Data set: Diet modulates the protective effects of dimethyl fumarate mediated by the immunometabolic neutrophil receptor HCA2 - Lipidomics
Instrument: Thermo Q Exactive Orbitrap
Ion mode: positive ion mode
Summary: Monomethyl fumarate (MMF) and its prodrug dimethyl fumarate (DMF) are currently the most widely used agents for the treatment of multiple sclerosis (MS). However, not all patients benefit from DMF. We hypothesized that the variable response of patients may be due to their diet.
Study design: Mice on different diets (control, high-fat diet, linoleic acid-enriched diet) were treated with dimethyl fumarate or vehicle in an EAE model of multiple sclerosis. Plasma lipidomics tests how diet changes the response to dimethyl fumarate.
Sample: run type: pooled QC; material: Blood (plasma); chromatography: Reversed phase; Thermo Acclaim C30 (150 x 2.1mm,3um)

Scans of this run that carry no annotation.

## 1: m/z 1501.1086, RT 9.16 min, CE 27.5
#MZ  height
125.0009  0.056
159.4327  0.035
184.0499  0.049
184.0739  1.000
185.0779  0.102
216.7428  0.039
226.7190  0.034
253.2774  0.034
277.7719  0.032
301.2021  0.037
443.7292  0.037
561.1483  0.040
703.1030  0.038
713.8879  0.035

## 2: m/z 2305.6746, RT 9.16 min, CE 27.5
#MZ  height
184.0741  0.639
198.0900  0.309
478.3323  0.131
502.3321  0.133
575.5084  0.323
597.4877  1.000
598.4912  0.382
623.4966  0.137
721.4803  0.567
722.4823  0.218
780.5538  0.891
781.5642  0.332
1822.6658  0.109
2114.3628  0.121

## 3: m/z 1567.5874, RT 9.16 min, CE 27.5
#MZ  height
125.0001  0.032
184.0739  1.000
185.0773  0.057

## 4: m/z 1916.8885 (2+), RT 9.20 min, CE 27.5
#MZ  height
465.2391  0.020
575.5044  0.173
576.5070  0.046
597.4869  0.710
598.4902  0.181
721.4798  0.637
722.4833  0.167
772.5876  0.037
780.5535  1.000
781.5565  0.307
782.5604  0.030
1538.1228  0.050
1539.1149  0.048

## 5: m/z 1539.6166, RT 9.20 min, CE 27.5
#MZ  height
146.9821  1.000
184.0738  0.735
198.0892  0.122
465.2395  0.053
575.5048  0.271
576.5080  0.184
597.4869  0.914
598.4900  0.636
599.4929  0.082
721.4800  0.432
722.4833  0.328
780.5534  0.417
781.5563  0.326
782.5619  0.055

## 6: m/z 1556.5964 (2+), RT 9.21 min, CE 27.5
#MZ  height
478.3288  0.295
502.3300  1.000
503.3309  0.266
504.3491  0.155
575.5073  0.174
597.4944  0.268
721.4815  0.164
780.5588  0.182
806.5806  0.165
812.4983  0.160
1164.3187  0.158
1177.3268  0.399
1177.8274  0.441
1556.6151  0.382

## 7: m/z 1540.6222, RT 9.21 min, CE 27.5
#MZ  height
125.0001  0.036
146.9821  0.115
184.0738  1.000
198.0894  0.042
502.3300  0.026
575.5038  0.021
597.4869  0.068
598.4899  0.068
599.4933  0.025
721.4794  0.034
722.4835  0.037
780.5521  0.034
781.5556  0.032
782.5646  0.032

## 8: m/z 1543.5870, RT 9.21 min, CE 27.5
#MZ  height
125.0001  0.038
184.0737  1.000
185.0771  0.069

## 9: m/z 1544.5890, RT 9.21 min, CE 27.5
#MZ  height
125.0002  0.032
184.0739  1.000
185.0774  0.129
186.0783  0.028

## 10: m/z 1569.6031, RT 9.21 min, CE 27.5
#MZ  height
125.0001  0.031
184.0739  1.000
185.0773  0.072
198.0896  0.023
784.5884  0.024
785.5900  0.024

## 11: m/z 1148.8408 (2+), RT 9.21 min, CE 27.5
#MZ  height
184.0737  1.000
322.0731  0.110
354.9833  0.104
597.4841  0.206
721.4803  0.164
780.5472  0.150
853.4882  0.139

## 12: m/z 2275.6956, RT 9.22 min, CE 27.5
#MZ  height
184.0738  1.000
185.0766  0.033
758.5762  0.086
759.5757  0.061
787.2703  0.028
1342.0822  0.025
1999.1204  0.025

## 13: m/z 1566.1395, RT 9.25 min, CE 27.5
#MZ  height
146.9821  0.176
184.0738  1.000
198.0895  0.040
597.4864  0.093
598.4902  0.081
623.5024  0.108
624.5057  0.082
721.4798  0.047
722.4819  0.046
747.4966  0.047
748.4999  0.045
780.5540  0.039
781.5561  0.042
807.5707  0.042

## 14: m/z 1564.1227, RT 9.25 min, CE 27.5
#MZ  height
146.9821  0.921
184.0739  0.278
198.0895  0.104
465.2380  0.069
575.5042  0.264
597.4870  1.000
598.4888  0.106
601.5206  0.219
621.4835  0.058
623.5024  0.983
721.4790  0.498
747.4956  0.466
780.5533  0.499
806.5697  0.442

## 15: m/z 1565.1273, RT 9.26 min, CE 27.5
#MZ  height
146.9821  1.000
184.0738  0.307
575.5050  0.195
597.4865  0.712
598.4903  0.324
623.5023  0.731
624.5059  0.369
721.4802  0.363
722.4835  0.212
747.4948  0.340
780.5534  0.318
781.5555  0.205
806.5683  0.315
807.5729  0.203

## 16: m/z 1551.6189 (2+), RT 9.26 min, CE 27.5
#MZ  height
575.5053  0.224
576.5114  0.042
597.4866  0.918
598.4899  0.173
601.5245  0.067
623.5032  0.267
624.5065  0.068
721.4797  0.682
722.4821  0.142
747.4952  0.233
780.5532  1.000
781.5565  0.240
806.5688  0.337
807.5692  0.077

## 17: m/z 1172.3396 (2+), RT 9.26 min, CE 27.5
#MZ  height
575.5056  0.260
597.4872  1.000
598.4905  0.301
601.5235  0.126
623.5023  0.518
624.5058  0.169
721.4798  0.686
722.4832  0.201
747.4951  0.321
748.4971  0.114
780.5531  0.768
781.5561  0.244
806.5685  0.350
807.5717  0.120

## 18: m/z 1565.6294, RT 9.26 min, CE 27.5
#MZ  height
146.9822  1.000
184.0739  0.973
597.4872  0.685
598.4904  0.467
623.5027  0.678
624.5061  0.483
721.4791  0.303
722.4830  0.238
747.4952  0.312
748.4993  0.243
780.5523  0.313
781.5567  0.256
806.5690  0.267
807.5721  0.252

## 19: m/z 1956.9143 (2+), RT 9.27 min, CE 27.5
#MZ  height
575.5049  0.113
597.4880  0.569
598.4905  0.196
601.5209  0.175
623.5024  0.782
624.5048  0.255
721.4810  0.551
722.4832  0.203
747.4957  0.604
748.4995  0.231
780.5536  0.771
781.5557  0.312
806.5690  1.000
807.5743  0.362

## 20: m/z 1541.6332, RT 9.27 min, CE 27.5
#MZ  height
125.0002  0.028
146.9822  0.020
184.0739  1.000

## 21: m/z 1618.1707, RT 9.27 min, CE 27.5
#MZ  height
125.0002  0.024
146.9823  0.035
184.0739  1.000
369.3071  0.021
507.5540  0.035
597.4902  0.023
598.4969  0.020
623.5151  0.020
721.4836  0.022
834.6174  0.025
1601.5017  0.026

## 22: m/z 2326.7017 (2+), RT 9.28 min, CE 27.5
#MZ  height
597.4871  0.620
598.4924  0.407
623.5027  0.468
721.4872  0.539
722.4827  0.248
747.4916  0.312
748.5035  0.250
758.5736  0.308
780.5525  1.000
781.5559  0.607
782.5568  0.277
784.5898  0.412
806.5700  0.523
807.5706  0.338

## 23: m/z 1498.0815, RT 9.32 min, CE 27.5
#MZ  height
125.0003  0.037
184.0739  1.000
758.5644  0.027

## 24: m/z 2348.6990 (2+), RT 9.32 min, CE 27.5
#MZ  height
575.5057  0.129
597.4858  0.398
598.4930  0.170
601.5201  0.092
623.5031  0.657
624.5073  0.167
721.4824  0.442
722.4836  0.141
747.4934  0.495
748.4998  0.209
780.5530  0.694
781.5505  0.207
806.5690  1.000
807.5717  0.302

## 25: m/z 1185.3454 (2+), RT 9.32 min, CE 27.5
#MZ  height
575.5062  0.120
597.4868  0.502
598.4898  0.139
601.5214  0.215
623.5026  1.000
624.5052  0.247
721.4806  0.342
722.4857  0.096
747.4955  0.545
748.4997  0.166
780.5527  0.348
781.5586  0.121
806.5698  0.597
807.5710  0.217

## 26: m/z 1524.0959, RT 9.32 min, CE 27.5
#MZ  height
125.0001  0.041
184.0739  1.000

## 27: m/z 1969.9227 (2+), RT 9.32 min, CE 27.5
#MZ  height
597.4857  0.306
598.4896  0.134
601.5191  0.159
623.5025  0.832
624.5063  0.303
721.4810  0.288
722.4887  0.092
747.4971  0.596
748.4960  0.229
780.5529  0.543
781.5566  0.219
806.5689  1.000
807.5758  0.353
808.5729  0.074

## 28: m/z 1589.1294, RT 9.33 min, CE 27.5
#MZ  height
146.9823  1.000
184.0732  0.353
597.4898  0.486
598.4929  0.454
601.5224  0.282
621.4893  0.445
623.5029  0.984
624.5072  0.177
647.5035  0.417
721.4830  0.292
722.4849  0.187
747.5002  0.393
780.5588  0.220
806.5715  0.314

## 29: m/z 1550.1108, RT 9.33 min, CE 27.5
#MZ  height
124.9997  0.032
146.9818  0.037
184.0739  1.000
597.4865  0.037
623.5060  0.021
784.5810  0.060

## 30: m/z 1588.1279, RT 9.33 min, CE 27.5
#MZ  height
146.9821  1.000
184.0733  0.270
198.0893  0.170
575.5092  0.257
597.4824  0.754
601.5193  0.232
621.4873  0.559
623.5037  0.898
647.5020  0.509
721.4835  0.426
745.4885  0.231
747.4976  0.443
780.5590  0.343
806.5756  0.331

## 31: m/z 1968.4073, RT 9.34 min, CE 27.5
#MZ  height
146.9821  0.748
184.0737  0.679
198.0890  0.242
575.5074  0.223
597.4902  0.870
598.4910  0.254
621.4870  0.264
623.5017  1.000
624.5068  0.240
647.5036  0.262
721.4828  0.382
747.5027  0.525
780.5551  0.514
806.5667  0.561

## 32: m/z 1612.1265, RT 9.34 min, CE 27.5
#MZ  height
146.9823  0.780
184.0739  0.277
575.5066  0.188
597.4895  0.416
598.4929  0.252
601.5158  0.192
603.8544  0.115
623.5018  1.000
624.5061  0.383
721.4827  0.281
747.4968  0.568
780.5587  0.147
806.5719  0.483
807.5723  0.311

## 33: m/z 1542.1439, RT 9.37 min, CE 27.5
#MZ  height
125.0002  0.033
184.0739  1.000
758.5751  0.023
784.5861  0.023

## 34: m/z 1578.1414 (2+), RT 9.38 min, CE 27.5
#MZ  height
597.4855  0.420
598.4952  0.152
601.5226  0.151
623.5029  0.956
624.5058  0.417
721.4841  0.335
722.4852  0.151
747.4958  0.717
748.4977  0.339
758.5704  0.103
780.5546  0.516
781.5624  0.173
806.5703  1.000
807.5754  0.403

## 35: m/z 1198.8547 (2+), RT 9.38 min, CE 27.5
#MZ  height
184.0736  0.037
597.4926  0.062
598.4928  0.063
601.5200  0.226
602.5243  0.118
622.4954  0.069
623.5032  1.000
624.5079  0.390
747.4969  0.603
748.5020  0.306
806.5706  0.802
807.5697  0.267
1196.3721  0.054
1513.8136  0.059

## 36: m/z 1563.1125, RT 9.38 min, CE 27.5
#MZ  height
146.9821  1.000
184.0735  0.346
575.5068  0.331
597.4854  0.977
598.4926  0.591
601.5191  0.243
621.4890  0.548
622.4930  0.361
623.5054  0.439
721.4807  0.449
747.4936  0.166
780.5503  0.322
1151.8431  0.181
1424.8079  0.201

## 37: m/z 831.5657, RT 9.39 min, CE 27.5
#MZ  height
72.0556  0.054
86.0967  0.384
87.1006  0.069
91.9495  0.282
146.9823  0.771
147.9859  0.063
184.0736  0.277
212.2578  0.056
340.2956  0.059
536.3322  0.076
626.5112  0.075
647.4999  0.148
648.5054  1.000
772.4944  0.089

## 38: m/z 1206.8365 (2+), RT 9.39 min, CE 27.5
#MZ  height
451.9854  0.115
575.5048  0.160
576.9221  0.111
597.4882  1.000
623.5031  0.556
624.5117  0.118
721.4773  0.645
722.4894  0.219
747.5048  0.236
780.5501  0.896
781.5565  0.280
806.5751  0.394
1071.8112  0.122
1500.2681  0.154

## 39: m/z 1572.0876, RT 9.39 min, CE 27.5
#MZ  height
146.9821  0.221
184.0737  1.000
185.0772  0.203
347.0457  0.052
419.2230  0.047
431.2834  0.048
511.0284  0.058
597.4934  0.108
601.5222  0.096
623.5015  0.246
747.5029  0.131
780.5474  0.079
806.5741  0.115
807.5746  0.069

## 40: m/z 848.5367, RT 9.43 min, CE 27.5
#MZ  height
81.0704  0.026
86.0966  0.370
91.9509  0.178
95.0858  0.021
109.1018  0.024
146.9822  1.000
184.0740  0.227
185.0780  0.062
465.2338  0.032
565.8207  0.022
575.5040  0.246
597.4879  0.773
721.4805  0.378
780.5558  0.238

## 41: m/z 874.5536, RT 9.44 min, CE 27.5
#MZ  height
86.0967  0.368
91.9477  0.089
91.9540  0.152
146.9823  1.000
399.3952  0.031
465.2389  0.034
549.1279  0.030
601.5209  0.221
623.4067  0.054
623.5034  0.814
655.7164  0.030
729.8194  0.034
747.4966  0.365
806.5728  0.236

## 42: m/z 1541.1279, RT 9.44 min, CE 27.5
#MZ  height
125.0006  0.031
146.9823  0.107
184.0739  1.000
185.0777  0.080
186.0789  0.025
198.0891  0.026
592.5276  0.052
597.4832  0.033
598.4872  0.043
716.5160  0.025
722.4708  0.021
781.5639  0.033

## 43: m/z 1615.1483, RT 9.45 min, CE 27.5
#MZ  height
146.9821  1.000
184.0738  0.445
478.0724  0.131
573.7237  0.188
592.5357  0.238
597.4852  0.254
623.5031  0.630
624.5092  0.406
647.5080  0.466
648.5073  0.362
747.4963  0.244
775.5981  0.214
806.5737  0.235
830.5789  0.158

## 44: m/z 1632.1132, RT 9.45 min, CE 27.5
#MZ  height
146.9817  1.000
182.9774  0.217
184.0734  0.413
213.8287  0.219
214.3340  0.223
288.0151  0.275
346.8626  0.299
597.4878  0.559
623.5075  0.418
699.7374  0.336
775.6161  0.478
806.5679  0.691
1112.2905  0.373
1235.3431  0.367

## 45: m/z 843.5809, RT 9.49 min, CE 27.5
#MZ  height
71.0856  0.020
86.0967  0.210
91.9493  0.050
146.9822  0.529
184.0739  1.000
185.0775  0.105
232.9794  0.021
474.2957  0.031
570.5500  0.155
592.5308  0.428
660.5079  0.029
716.5244  0.188
775.5974  0.166

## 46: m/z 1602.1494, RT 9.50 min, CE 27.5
#MZ  height
114.5555  0.044
126.3923  0.051
146.9822  0.371
146.9915  0.050
184.0741  1.000
211.6595  0.060
301.0191  0.073
450.3668  0.082
592.5327  0.160
647.5026  0.131
700.7615  0.111
747.4981  0.130
775.5929  0.139

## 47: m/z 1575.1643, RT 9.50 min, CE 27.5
#MZ  height
146.9819  0.295
184.0739  1.000
198.0891  0.102
571.5523  0.061
592.5334  0.188
597.4863  0.073
612.4734  0.061
623.5040  0.074
647.5052  0.101
716.5322  0.071
771.5029  0.067
916.2826  0.078
1054.8352  0.066
1460.2559  0.069

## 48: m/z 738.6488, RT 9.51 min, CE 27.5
#MZ  height
55.9777  0.032
91.9536  0.114
92.0614  0.035
120.9665  0.090
164.0089  0.125
184.0739  1.000
338.0460  0.048
575.5037  0.075
597.4866  0.093

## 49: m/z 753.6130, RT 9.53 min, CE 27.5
#MZ  height
86.0967  0.038
184.0740  1.000

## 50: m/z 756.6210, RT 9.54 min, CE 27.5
#MZ  height
86.0966  0.047
91.9507  0.035
184.0739  1.000
185.0774  0.354
186.0783  0.271
187.0816  0.042

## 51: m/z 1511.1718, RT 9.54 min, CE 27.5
#MZ  height
125.0001  0.032
184.0739  1.000
753.6149  0.023

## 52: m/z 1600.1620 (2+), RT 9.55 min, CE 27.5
#MZ  height
244.1177  0.246
246.0585  0.246
259.3177  0.236
279.6698  0.258
341.9865  0.296
380.9919  0.248
592.5333  0.533
647.5050  0.474
775.5989  0.496
792.6008  1.000
808.5818  0.673
1262.5463  0.319

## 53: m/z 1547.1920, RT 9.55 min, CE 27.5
#MZ  height
146.9814  0.022
184.0739  1.000
185.0766  0.076
186.0783  0.036
198.0900  0.023
449.0882  0.021
700.4525  0.025
768.9952  0.025
826.2789  0.023
1161.1130  0.028
1543.4796  0.026

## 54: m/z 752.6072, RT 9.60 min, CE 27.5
#MZ  height
86.0966  0.032
91.9512  0.020
184.0740  1.000

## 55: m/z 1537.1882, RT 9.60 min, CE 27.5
#MZ  height
125.0001  0.029
184.0739  1.000
753.6165  0.022
784.5889  0.022

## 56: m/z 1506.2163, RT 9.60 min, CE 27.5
#MZ  height
125.0003  0.031
184.0739  1.000
753.6163  0.048

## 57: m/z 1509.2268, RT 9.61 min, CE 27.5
#MZ  height
125.0002  0.037
184.0739  1.000
185.0774  0.163
186.0781  0.052
755.6180  0.020

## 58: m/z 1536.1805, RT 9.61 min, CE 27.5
#MZ  height
125.0000  0.025
184.0738  1.000

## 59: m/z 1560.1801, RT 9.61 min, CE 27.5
#MZ  height
124.9999  0.021
146.9822  0.033
184.0739  1.000
198.0900  0.022
592.5350  0.021

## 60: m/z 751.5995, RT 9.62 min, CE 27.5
#MZ  height
86.0965  0.032
91.9520  0.044
184.0739  1.000

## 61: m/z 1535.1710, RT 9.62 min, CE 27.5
#MZ  height
125.0006  0.037
184.0738  1.000
185.0772  0.024
198.0885  0.028
1210.2147  0.020
1326.8296  0.021

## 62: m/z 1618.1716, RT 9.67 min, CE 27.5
#MZ  height
125.0002  0.029
184.0739  1.000
185.0771  0.035

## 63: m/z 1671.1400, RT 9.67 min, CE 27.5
#MZ  height
125.0002  0.031
184.0739  1.000
185.0774  0.042
784.5868  0.020

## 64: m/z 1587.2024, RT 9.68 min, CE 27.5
#MZ  height
125.0001  0.032
184.0739  1.000
198.0900  0.022
753.6113  0.028
834.5942  0.031

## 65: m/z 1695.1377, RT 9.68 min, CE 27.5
#MZ  height
124.9996  0.033
146.9817  0.033
184.0739  1.000
623.5020  0.050
624.5091  0.038
747.4950  0.022
808.5808  0.046

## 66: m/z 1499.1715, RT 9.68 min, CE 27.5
#MZ  height
125.0003  0.025
184.0738  1.000
753.6117  0.034

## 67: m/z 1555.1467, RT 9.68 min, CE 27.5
#MZ  height
124.9996  0.029
184.0739  1.000
185.0771  0.084
231.9590  0.023
280.2013  0.025
287.0585  0.022
314.4277  0.023
623.5018  0.032
880.5780  0.031
943.0563  0.033

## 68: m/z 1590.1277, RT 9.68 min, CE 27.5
#MZ  height
124.9999  0.031
146.9824  0.086
184.0739  1.000
185.0768  0.093
186.0778  0.027
198.0894  0.032
623.5037  0.133
747.4954  0.089
806.5696  0.059
836.5947  0.026

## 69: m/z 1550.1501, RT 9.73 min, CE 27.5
#MZ  height
124.9999  0.026
184.0738  1.000
185.0778  0.043
198.0896  0.029
868.5792  0.029
1538.3650  0.026
1540.1407  0.022

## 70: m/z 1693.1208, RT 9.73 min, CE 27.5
#MZ  height
146.9821  0.426
169.2417  0.058
184.0734  0.273
222.2863  0.072
412.0620  0.077
601.5225  0.257
615.9512  0.094
623.5009  1.000
655.3837  0.086
747.4990  0.368
806.5696  0.316
1007.1052  0.117

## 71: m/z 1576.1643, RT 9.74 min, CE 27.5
#MZ  height
124.9997  0.022
146.9813  0.040
184.0738  1.000
185.0772  0.033
198.0885  0.024
266.2587  0.020
282.2020  0.021
623.5035  0.033
647.5039  0.031
1385.6349  0.033

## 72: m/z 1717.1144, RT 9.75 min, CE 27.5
#MZ  height
146.9820  0.445
184.0739  0.234
204.6747  0.107
254.8305  0.121
259.1974  0.154
548.5635  0.144
623.5072  0.433
624.5039  0.221
629.1125  0.134
647.5018  1.000
657.9531  0.132
747.4916  0.147
771.4980  0.379
807.5839  0.237

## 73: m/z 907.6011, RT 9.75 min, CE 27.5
#MZ  height
66.0746  0.197
88.8897  0.184
91.9499  1.000
93.0071  0.200
107.1265  0.226
263.0712  0.252
286.9897  0.486
505.5356  0.223
530.4478  0.254
601.5248  0.252
700.1462  0.298
717.9415  0.246

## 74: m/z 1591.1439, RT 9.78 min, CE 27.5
#MZ  height
146.9822  0.788
184.0739  0.891
198.0896  0.121
510.3506  0.107
510.4227  0.100
601.5266  0.178
623.5035  1.000
624.5049  0.472
649.5195  0.143
747.4939  0.399
748.5027  0.281
806.5672  0.271
807.5703  0.289
826.5427  0.108

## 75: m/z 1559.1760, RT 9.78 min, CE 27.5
#MZ  height
121.3480  0.054
146.9822  0.539
184.0739  1.000
227.9802  0.056
245.0019  0.059
323.9992  0.065
570.5501  0.178
592.5267  0.376
623.4991  0.661
716.5237  0.377
747.5004  0.294
775.5992  0.265
806.5723  0.268
1503.3643  0.097

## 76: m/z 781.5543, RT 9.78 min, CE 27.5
#MZ  height
81.0704  0.028
86.0967  0.326
87.0998  0.029
91.9497  0.074
95.0856  0.048
146.9822  1.000
147.9863  0.036
184.0738  0.272
222.0161  0.026
576.5107  0.198
597.4835  0.079
598.4907  0.554
722.4798  0.088
781.5510  0.056

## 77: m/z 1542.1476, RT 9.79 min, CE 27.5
#MZ  height
125.0011  0.031
146.9826  0.025
164.1205  0.021
184.0739  1.000
989.1453  0.020
1067.1049  0.022
1282.2764  0.022
1305.5125  0.023
1334.5167  0.020
1390.0165  0.023
1494.5289  0.028

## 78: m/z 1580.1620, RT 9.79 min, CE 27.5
#MZ  height
124.9996  0.026
146.9822  0.044
184.0739  1.000
461.2097  0.023
522.1310  0.023
588.2954  0.020
623.5035  0.031
791.9474  0.023
1481.2341  0.025

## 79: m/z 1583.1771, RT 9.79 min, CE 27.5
#MZ  height
146.9818  0.136
184.0739  1.000
185.0771  0.090
198.0893  0.065
304.2482  0.046
348.6677  0.043
572.3997  0.047
588.4197  0.047
592.5353  0.104
647.4992  0.205
674.5413  0.046
737.4362  0.049
771.4979  0.072
914.1417  0.054

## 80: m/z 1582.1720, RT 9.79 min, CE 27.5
#MZ  height
146.9817  0.067
184.0739  1.000
185.0766  0.068
216.6584  0.020
218.9884  0.020
256.6335  0.021
330.9754  0.022
504.4790  0.026
593.5323  0.027
646.5565  0.037
953.9943  0.037
1307.6101  0.038

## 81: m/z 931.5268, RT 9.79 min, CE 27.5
#MZ  height
77.9015  0.030
91.9527  0.275
268.9800  0.037
286.9911  1.000
290.0985  0.033
305.0026  0.035
730.0797  0.033
914.7334  0.039
931.5297  0.185

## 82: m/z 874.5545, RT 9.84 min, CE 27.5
#MZ  height
70.0801  0.029
86.0966  0.396
91.9486  0.086
91.9547  0.045
93.9128  0.026
146.9822  0.749
313.2736  0.045
383.8709  0.039
601.5198  0.189
623.5029  1.000
747.4979  0.350
806.5664  0.270

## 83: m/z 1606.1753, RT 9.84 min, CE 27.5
#MZ  height
125.0006  0.026
131.1356  0.024
146.9821  0.078
154.6852  0.027
184.0739  1.000
185.0760  0.029
185.1991  0.033
198.0898  0.039
245.8271  0.033
297.4991  0.040
761.0834  0.046
793.7073  0.044
830.5490  0.050
839.7349  0.043

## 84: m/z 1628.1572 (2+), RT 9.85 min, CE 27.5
#MZ  height
623.5025  0.668
635.5029  1.000
649.5203  0.924
673.5228  0.368
759.4944  0.614
760.4907  0.351
773.5168  0.361
806.5715  0.395
818.5767  0.436
832.5884  0.728
1681.6384  0.354
2479.0708  0.385
2706.8157  0.398
3194.9392  0.417

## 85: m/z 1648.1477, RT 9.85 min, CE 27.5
#MZ  height
125.0001  0.035
146.9819  0.066
184.0738  1.000
185.0766  0.084
206.3367  0.031
218.6699  0.029
230.1079  0.029
232.8097  0.031
263.5202  0.031
328.8479  0.037
437.3764  0.049
488.2993  0.043
592.6100  0.039
623.5117  0.043

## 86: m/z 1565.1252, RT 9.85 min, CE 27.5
#MZ  height
146.9815  0.160
184.0739  1.000
185.0767  0.071
597.4889  0.162
598.4921  0.074
623.5091  0.154
624.5031  0.083
721.4771  0.073
722.4958  0.074
747.4990  0.086
748.4996  0.072
780.5461  0.092
830.4851  0.076
1081.4952  0.068

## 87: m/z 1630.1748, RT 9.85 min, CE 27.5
#MZ  height
146.9813  0.146
184.0739  1.000
273.5204  0.085
369.9110  0.085
423.1428  0.083
426.2709  0.082
437.5022  0.085
623.5080  0.135
649.5180  0.100
695.2789  0.106
736.5429  0.107
1005.5846  0.113
1222.5459  0.104
1510.9368  0.108

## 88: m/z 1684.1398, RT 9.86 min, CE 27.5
#MZ  height
146.9817  0.575
161.2273  0.133
184.0740  1.000
186.4857  0.134
227.6648  0.160
236.7892  0.172
253.2931  0.172
408.0950  0.219
435.0035  0.180
519.3471  0.201
623.5114  0.399
747.4963  0.271
1098.1128  0.229
1388.3826  0.295

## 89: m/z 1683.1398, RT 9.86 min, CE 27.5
#MZ  height
146.9820  0.580
184.0742  1.000
284.8601  0.250
310.4848  0.253
623.5017  0.472
635.5041  0.413
636.5092  0.453
1575.4783  0.452

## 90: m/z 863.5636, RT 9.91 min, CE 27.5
#MZ  height
91.9515  0.889
146.9825  0.550
184.0736  0.427
260.8590  0.210
266.9527  0.223
341.3066  0.387
554.1766  0.191
603.5402  1.000
612.5060  0.321

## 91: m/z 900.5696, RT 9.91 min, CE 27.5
#MZ  height
63.8971  0.049
86.0966  0.324
91.9488  0.274
91.9550  0.118
146.9821  0.725
250.7736  0.056
392.9252  0.059
620.6372  0.060
627.5338  0.192
635.5037  0.060
649.5192  1.000
773.5100  0.275
832.5780  0.109
